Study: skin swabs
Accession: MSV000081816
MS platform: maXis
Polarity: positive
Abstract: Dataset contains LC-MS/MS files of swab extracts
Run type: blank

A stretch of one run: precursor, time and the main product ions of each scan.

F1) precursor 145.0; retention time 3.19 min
strong (>30%): 122.0 145.0 145.0 145.1
medium (5-30%): 118.0 122.0

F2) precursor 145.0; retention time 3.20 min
strong (>30%): 122.0 145.0
medium (5-30%): 85.0 104.0 104.0 132.0 134.0 145.0

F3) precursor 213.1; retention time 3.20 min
strong (>30%): 125.1 213.1
medium (5-30%): 111.0 154.3
weak (<5%): 173.6

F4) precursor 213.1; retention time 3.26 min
strong (>30%): 213.1
medium (5-30%): 126.0 131.9 213.1
weak (<5%): 75.5 78.9 82.6 94.1 125.9

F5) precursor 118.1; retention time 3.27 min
strong (>30%): 118.1

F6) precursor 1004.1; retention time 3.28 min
strong (>30%): 944.0 947.1
medium (5-30%): 81.0 167.1 200.1 209.2 271.2 336.9 392.2 407.8 455.8 588.3 599.7 610.9 644.6 667.4 668.5 743.1 750.4 836.8 857.8 865.7 871.4 940.8 944.1 945.0 946.0 985.8

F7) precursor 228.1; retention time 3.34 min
strong (>30%): 187.0 228.1
medium (5-30%): 187.1 187.8 191.2 205.0 209.1

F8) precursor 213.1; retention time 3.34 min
strong (>30%): 126.0 144.0 191.9 213.1
medium (5-30%): 133.8 162.7 211.0 213.2 213.3

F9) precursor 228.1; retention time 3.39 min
strong (>30%): 179.0 187.0 228.1
medium (5-30%): 145.9 228.0 228.1 228.3
weak (<5%): 130.3

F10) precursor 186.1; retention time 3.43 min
strong (>30%): 145.1 163.1 186.1
medium (5-30%): 89.0 117.0 117.9 127.1 127.1 128.1 143.1 143.2 145.0 145.1 146.1 163.0 164.0 182.0 186.5
weak (<5%): 186.0

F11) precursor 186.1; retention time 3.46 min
strong (>30%): 163.1 186.1
medium (5-30%): 75.0 97.0 99.1 100.8 107.1 117.9 118.0 125.0 128.1 135.0 144.0 145.1 145.1 145.9 162.0 163.9 164.0 164.1 180.0 182.0
weak (<5%): 107.3 169.1

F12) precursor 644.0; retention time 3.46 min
strong (>30%): 644.0
medium (5-30%): 332.5 373.1 383.8 423.7 594.1 609.3 611.3 644.2 644.2
